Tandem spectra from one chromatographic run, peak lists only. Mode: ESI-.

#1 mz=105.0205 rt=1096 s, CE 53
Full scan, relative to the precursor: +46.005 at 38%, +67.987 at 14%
59.014 ... 999
91.989 ... 183
60.742 ... 96
80.243 ... 93
69.068 ... 91
62.365 ... 90

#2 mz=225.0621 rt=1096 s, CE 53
91.989 ... 999
104.531 ... 925
108.298 ... 856
177.342 ... 830
61.988 ... 767
52.382 ... 619

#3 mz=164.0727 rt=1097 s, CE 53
91.988 ... 999
91.993 ... 783
89.639 ... 705
57.902 ... 543
54.592 ... 505
64.269 ... 496

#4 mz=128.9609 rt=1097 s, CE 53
84.944 ... 999
91.990 ... 366
77.883 ... 234

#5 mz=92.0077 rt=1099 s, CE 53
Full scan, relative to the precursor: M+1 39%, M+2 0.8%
69.947 ... 999
71.532 ... 986
62.242 ... 916
75.560 ... 876
61.969 ... 867
57.008 ... 791
54.670 ... 787

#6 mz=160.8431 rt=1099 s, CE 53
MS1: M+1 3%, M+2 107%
160.844 ... 999
121.639 ... 152
91.991 ... 152
109.664 ... 136

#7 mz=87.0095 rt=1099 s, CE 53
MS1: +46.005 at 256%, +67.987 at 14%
76.108 ... 999
72.096 ... 996
66.732 ... 920
55.733 ... 898
67.634 ... 896
51.937 ... 867
62.151 ... 816

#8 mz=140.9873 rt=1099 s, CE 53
138.879 ... 999
91.990 ... 994
131.880 ... 975
96.133 ... 881
98.908 ... 875
104.970 ... 863
136.965 ... 857
95.860 ... 853
116.009 ... 840
59.906 ... 810
54.064 ... 803
79.886 ... 801
66.949 ... 799
81.112 ... 798
59.054 ... 780
73.041 ... 770
50.068 ... 769
68.974 ... 754
52.922 ... 749
68.075 ... 747
105.062 ... 720
53.897 ... 698

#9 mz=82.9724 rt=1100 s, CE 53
75.188 ... 999
73.535 ... 979
71.657 ... 960
66.397 ... 950
78.833 ... 947
54.721 ... 891
50.950 ... 875

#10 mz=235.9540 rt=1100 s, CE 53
61.988 ... 999
219.217 ... 93
209.187 ... 90
195.033 ... 88
91.991 ... 76
73.104 ... 68

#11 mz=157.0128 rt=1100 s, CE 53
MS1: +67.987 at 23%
89.025 ... 999
119.083 ... 535
109.895 ... 511
91.993 ... 493
151.168 ... 479

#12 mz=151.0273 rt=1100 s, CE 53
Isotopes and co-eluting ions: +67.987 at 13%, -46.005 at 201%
151.027 ... 999
137.965 ... 713
78.850 ... 552
147.051 ... 552
73.668 ... 527
52.663 ... 447
52.738 ... 442

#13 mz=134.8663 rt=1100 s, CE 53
92.026 ... 999
65.014 ... 366
134.867 ... 351
66.010 ... 176
89.025 ... 123
105.097 ... 86

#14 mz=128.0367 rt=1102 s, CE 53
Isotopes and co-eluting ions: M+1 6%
128.037 ... 999
100.854 ... 52
56.990 ... 52
92.892 ... 47

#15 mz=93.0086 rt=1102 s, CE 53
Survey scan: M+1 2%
65.015 ... 999
86.518 ... 991

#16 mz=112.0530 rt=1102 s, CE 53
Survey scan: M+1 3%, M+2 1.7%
112.053 ... 999
91.992 ... 77
63.039 ... 40
105.940 ... 40
81.971 ... 37

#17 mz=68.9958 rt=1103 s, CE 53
60.161 ... 999
66.395 ... 729
52.038 ... 720
64.244 ... 712
58.181 ... 625
56.006 ... 608

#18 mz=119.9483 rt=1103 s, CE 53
61.988 ... 999
88.241 ... 115
81.578 ... 105
50.754 ... 99
95.211 ... 99
57.732 ... 90
55.373 ... 78

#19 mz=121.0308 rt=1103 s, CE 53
121.031 ... 999
91.993 ... 811
116.012 ... 498
78.003 ... 396
52.049 ... 370
56.965 ... 318

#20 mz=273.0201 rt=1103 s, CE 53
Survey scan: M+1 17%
68.996 ... 999
111.383 ... 715
130.575 ... 611
111.390 ... 588
172.692 ... 585
141.769 ... 576
57.204 ... 559
112.378 ... 556
57.215 ... 542
59.947 ... 510
51.445 ... 450

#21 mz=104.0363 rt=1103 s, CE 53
74.025 ... 999
85.802 ... 841
91.334 ... 750
61.674 ... 685
54.260 ... 662

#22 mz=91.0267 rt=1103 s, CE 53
69.174 ... 999
57.930 ... 969

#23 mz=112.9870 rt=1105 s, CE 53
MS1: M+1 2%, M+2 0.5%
68.996 ... 999

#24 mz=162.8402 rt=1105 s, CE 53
162.841 ... 999
61.988 ... 424
99.994 ... 253
91.994 ... 237
108.906 ... 210
66.948 ... 184

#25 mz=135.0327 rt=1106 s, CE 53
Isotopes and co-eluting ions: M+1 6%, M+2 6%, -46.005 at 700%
92.026 ... 999
135.033 ... 750
65.015 ... 418
89.025 ... 289
66.010 ... 155
91.991 ... 130

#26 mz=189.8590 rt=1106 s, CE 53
61.988 ... 999
143.866 ... 666
161.877 ... 591
184.214 ... 112
157.018 ... 110
135.025 ... 96

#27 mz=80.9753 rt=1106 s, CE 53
67.923 ... 999
60.127 ... 864

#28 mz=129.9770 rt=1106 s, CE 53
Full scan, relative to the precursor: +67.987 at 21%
61.988 ... 999
117.507 ... 60
88.695 ... 46
80.512 ... 45

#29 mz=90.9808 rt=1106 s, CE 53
84.761 ... 999
51.276 ... 990
63.877 ... 971
76.253 ... 895

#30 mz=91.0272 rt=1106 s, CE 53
72.594 ... 999
75.343 ... 988
70.000 ... 978

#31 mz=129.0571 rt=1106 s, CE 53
84.944 ... 999
119.272 ... 280
121.554 ... 268
102.179 ... 258
63.330 ... 257
50.304 ... 227

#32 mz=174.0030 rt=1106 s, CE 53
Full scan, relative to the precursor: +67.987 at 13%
61.988 ... 999
91.994 ... 357
146.975 ... 265
128.868 ... 259
132.068 ... 255
128.037 ... 253
66.057 ... 237
52.947 ... 207
67.037 ... 204

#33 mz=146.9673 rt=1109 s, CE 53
61.988 ... 999

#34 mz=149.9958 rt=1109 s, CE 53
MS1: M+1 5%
91.993 ... 999
95.649 ... 846
136.397 ... 838
81.563 ... 754
56.304 ... 695
66.684 ... 667
60.464 ... 599
65.848 ... 581

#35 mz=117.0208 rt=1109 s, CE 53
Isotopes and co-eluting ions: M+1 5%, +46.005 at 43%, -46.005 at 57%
73.030 ... 999
99.927 ... 201
117.021 ... 193
91.990 ... 173

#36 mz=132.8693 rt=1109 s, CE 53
115.005 ... 999
68.996 ... 971
132.869 ... 916
71.014 ... 556
72.993 ... 189

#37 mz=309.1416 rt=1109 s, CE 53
61.988 ... 999
295.806 ... 304
248.097 ... 297
93.074 ... 287
304.799 ... 275
92.956 ... 269
138.868 ... 263
174.929 ... 259
91.990 ... 244

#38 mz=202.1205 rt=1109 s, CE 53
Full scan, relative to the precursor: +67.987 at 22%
91.988 ... 999
91.995 ... 753
86.689 ... 356
187.684 ... 310
56.843 ... 279
58.361 ... 279
64.786 ... 279
94.180 ... 269
61.842 ... 266
52.842 ... 260
60.258 ... 236

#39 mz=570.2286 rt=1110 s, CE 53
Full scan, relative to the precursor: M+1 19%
91.992 ... 999
91.987 ... 395
393.471 ... 235
459.838 ... 218
73.951 ... 183

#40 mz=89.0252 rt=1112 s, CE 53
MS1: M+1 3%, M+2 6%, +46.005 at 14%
89.025 ... 999
87.009 ... 40
71.014 ... 27
74.949 ... 17

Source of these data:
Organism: Mus musculus
Acquired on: Thermo Q Exactive Orbitrap
Material: duodenum intestinal content
Dose: 3 µg per mouse
Time: 4 h after injection
Treatment: intracerebroventricular leptin
Sample: treatment group: Leptin; chromatography: HILIC; Merck SeQuant ZIC-HILIC (150 x 2.1 mm, 5 µm)
Study: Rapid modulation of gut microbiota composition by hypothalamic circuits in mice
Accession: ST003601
